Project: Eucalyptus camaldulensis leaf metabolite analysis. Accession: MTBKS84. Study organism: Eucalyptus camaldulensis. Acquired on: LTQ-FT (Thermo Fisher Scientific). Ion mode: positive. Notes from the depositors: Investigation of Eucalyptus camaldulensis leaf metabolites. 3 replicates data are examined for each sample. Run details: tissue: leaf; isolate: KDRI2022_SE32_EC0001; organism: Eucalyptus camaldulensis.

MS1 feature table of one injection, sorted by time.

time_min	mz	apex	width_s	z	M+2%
6.42	432.195	1.4e4	7	-	-
6.44	365.096	7.3e4	22	1	-
6.44	325.106	7.0e4	9	-	-
6.44	342.140	5.5e4	7	1	-
6.44	504.193	4.0e4	9	1	-
6.44	381.070	4.0e4	19	-	-
6.44	381.076	3.0e4	11	-	-
6.44	509.148	2.8e4	7	-	-
6.44	1027.357	2.7e4	11	1	-
6.44	272.088	2.6e4	6	-	-
6.44	671.201	1.8e4	6	-	-
6.44	1101.698	1.6e4	80	-	-
6.44	347.095	1.6e4	6	-	-
6.44	300.108	1.6e4	8	-	-
6.46	316.114	3.0e4	12	-	-
6.46	280.084	1.8e4	4	-	-
6.49	599.279	1.3e4	9	-	-
6.51	1386.499	3.5e4	15	1	29
6.51	458.183	1.5e4	10	-	-
6.51	362.097	1.1e4	11	-	-
6.54	458.173	2.2e4	9	-	-
6.54	1044.354	2.1e4	15	1	-
6.54	1044.313	2.0e4	16	1	24
6.54	723.162	1.1e4	19	-	-
6.56	702.234	6.5e4	19	1	-
6.56	707.210	5.5e4	16	-	-
6.56	702.254	5.3e4	16	1	-
6.56	723.196	5.0e4	19	1	-
6.56	704.214	4.6e4	14	2	-
6.56	1046.331	3.1e4	10	2	-
6.56	1391.454	3.1e4	12	1	-
6.56	875.273	3.0e4	11	2	-
6.56	309.998	2.5e4	9	-	-
6.56	1065.314	2.0e4	16	-	-
6.56	707.239	2.0e4	20	-	-
6.56	1102.700	1.3e4	41	-	-
6.56	1217.890	1.2e4	12	-	-
6.60	533.155	6.5e4	11	2	-
6.60	362.097	3.6e4	8	-	-
6.60	628.170	1.9e4	11	-	-
6.60	704.201	1.5e4	9	-	-
6.60	271.188	1.5e4	8	-	-
6.64	533.657	1.5e4	7	-	-
6.64	249.206	1.1e4	6	-	-
6.67	361.155	3.1e4	7	-	-
6.67	258.097	1.9e4	7	-	-
6.67	611.287	1.1e4	13	-	-
6.70	851.266	2.4e4	11	-	-
6.70	846.310	1.9e4	12	-	-
6.70	379.039	1.4e4	31	-	-
6.73	615.175	3.8e4	10	-	-
6.73	504.193	3.0e4	18	1	-
6.73	380.032	2.7e4	13	-	-
6.73	610.220	2.4e4	10	-	-
6.73	691.228	1.6e4	13	-	-
6.73	242.087	1.3e4	8	-	-
6.73	742.172	1.2e4	11	-	-
6.76	349.110	2.7e4	8	-	-
6.76	344.155	2.2e4	10	-	-
6.76	593.193	2.1e4	10	-	-
6.76	471.095	1.9e4	10	-	-
6.76	509.148	1.8e4	15	-	-
6.76	591.145	1.8e4	8	-	-
6.76	233.063	1.8e4	8	-	-
6.76	457.117	1.6e4	9	-	-
6.76	663.232	1.3e4	14	-	-
6.76	589.159	1.1e4	11	-	-
6.79	490.177	3.3e4	18	1	-
6.79	495.132	2.9e4	16	-	-
6.79	247.043	2.7e4	20	-	-
6.79	235.178	2.6e4	43	-	-
6.79	316.112	1.3e4	13	-	-
6.79	288.069	1.1e4	15	-	-
6.82	599.180	2.4e4	5	-	-
6.82	746.330	2.2e4	14	1	-
6.82	594.225	2.0e4	8	-	-
6.85	242.087	1.8e4	14	-	-
6.85	607.265	1.7e4	37	1	-
6.85	658.231	1.5e4	8	-	-
6.85	249.206	1.5e4	20	-	-
6.85	263.017	1.2e4	20	-	-
6.85	580.155	1.1e4	6	-	-
6.87	471.096	4.3e4	8	-	-
6.87	346.171	4.1e4	6	-	-
6.87	351.126	4.0e4	8	1	-
6.87	1123.679	3.9e4	26	-	-
6.87	330.140	2.1e4	10	-	-
6.87	377.106	2.0e4	7	-	-
6.87	316.107	1.9e4	18	-	-
6.87	271.188	1.5e4	19	-	-
6.87	1125.686	1.2e4	21	-	-
6.90	235.177	2.8e4	27	-	-
6.90	441.122	2.6e4	10	-	-
6.90	1118.724	1.5e4	24	-	-
6.90	335.095	1.3e4	12	-	-
6.92	611.288	1.4e4	173	-	-
6.95	316.115	6.5e4	8	1	-
6.97	291.128	3.2e4	14	-	-
6.99	497.131	6.9e4	9	-	-
6.99	497.141	4.8e4	7	-	-
7.02	1141.330	7.2e4	6	-	-
7.02	513.122	6.7e4	7	-	-
7.02	492.176	5.8e4	9	-	-
7.02	492.186	5.1e4	8	-	-
7.02	659.201	3.2e4	8	-	-
7.02	475.151	3.0e4	8	-	-
7.02	497.157	1.6e4	13	-	-
7.07	235.181	6.7e4	51	-	-
7.07	309.998	3.9e4	29	-	-
7.07	316.160	2.3e4	8	-	-
7.07	323.097	2.1e4	11	-	-
7.07	668.161	1.0e4	8	-	-
7.10	624.235	7.2e4	9	-	-
7.10	629.191	6.9e4	7	1	-
7.10	607.209	6.7e4	8	-	-
7.10	645.188	6.5e4	8	-	-
7.10	300.129	6.2e4	5	-	-
7.10	627.177	6.0e4	8	-	-
7.10	332.127	5.8e4	5	-	-
7.10	308.001	4.4e4	73	-	-
7.10	332.131	4.2e4	5	-	-
7.10	989.262	3.8e4	8	-	-
7.10	683.144	3.7e4	9	-	-
7.10	667.140	3.4e4	11	1	-
7.10	321.116	2.9e4	11	-	-
7.10	613.196	2.8e4	5	-	-
7.10	340.116	2.7e4	7	-	-
7.10	305.084	2.6e4	7	-	-
7.10	377.042	2.4e4	32	-	-
7.10	622.220	2.3e4	8	-	-
7.10	311.995	1.1e4	49	-	-
7.12	308.089	6.6e4	9	-	-
7.12	953.276	3.7e4	5	-	-
7.12	667.186	1.8e4	16	-	-
7.12	345.071	1.2e4	9	-	-
7.15	286.144	1.1e4	11	-	-
7.18	291.105	6.3e4	14	-	-
7.18	307.079	1.4e4	10	-	-
7.21	1124.683	2.6e4	110	-	-
7.21	505.058	1.7e4	6	-	-
7.21	291.103	1.2e4	10	-	-
7.24	291.099	1.5e4	16	-	-
7.24	271.188	1.2e4	6	-	-
7.26	380.032	3.1e4	29	1	-
7.26	546.086	1.9e4	15	-	-
7.26	256.139	1.9e4	23	-	-
7.26	307.079	1.1e4	9	-	-
7.28	380.022	1.0e4	59	-	-
7.31	500.104	5.7e4	17	1	-
7.31	261.095	3.0e4	15	-	-
7.31	291.106	2.8e4	7	-	-
7.31	505.059	2.5e4	7	-	-
7.33	309.998	4.0e4	18	1	-
7.33	376.029	2.8e4	328	-	-
7.33	743.165	1.3e4	15	-	-
7.36	378.025	2.4e4	570	-	-
7.36	261.095	2.2e4	12	-	-
7.36	379.039	1.8e4	37	-	-
7.36	227.015	1.1e4	15	-	-
7.38	235.181	6.8e4	58	-	-
7.38	235.177	3.4e4	114	1	-
7.38	249.206	1.7e4	56	-	-
7.41	271.188	1.6e4	14	-	-
7.41	266.233	1.3e4	37	-	-
7.41	307.998	1.0e4	70	-	-
7.43	431.043	2.2e4	6	-	-
7.48	222.061	4.2e4	16	-	-
7.48	227.016	3.8e4	14	-	-
7.48	465.121	3.7e4	11	1	-
7.48	709.086	3.6e4	17	1	-
7.48	704.131	2.4e4	16	1	-
7.48	222.057	1.5e4	16	-	-
7.48	311.995	1.3e4	11	-	-
7.48	227.013	1.2e4	16	-	-
7.48	222.060	1.1e4	15	-	-
7.51	453.025	1.7e4	11	-	-
7.51	236.184	1.4e4	28	-	-
7.51	625.276	1.2e4	97	-	-
7.54	377.042	2.4e4	19	-	-
7.56	376.034	1.9e4	53	-	-
7.56	811.921	1.2e4	30	-	-
7.59	380.032	3.3e4	6	-	-
7.59	309.998	2.6e4	14	-	-
7.59	271.188	1.7e4	11	1	-
7.69	380.032	3.1e4	8	-	-
7.69	271.189	1.4e4	11	1	-
7.72	377.042	2.1e4	7	-	-
7.80	380.032	3.2e4	13	1	-
7.83	469.354	1.3e4	26	-	-
7.88	309.999	2.5e4	8	1	-
8.10	271.189	1.2e4	21	-	-
8.10	610.275	1.1e4	117	-	-
8.12	380.032	3.2e4	24	-	-
8.12	469.354	1.2e4	37	-	-
8.18	235.181	4.4e4	7	-	-
8.26	667.170	2.8e4	39	-	-
8.26	379.039	1.7e4	17	-	-
8.26	497.148	1.2e4	9	-	-
8.28	309.998	3.6e4	35	-	-
8.41	308.001	4.9e4	67	1	-
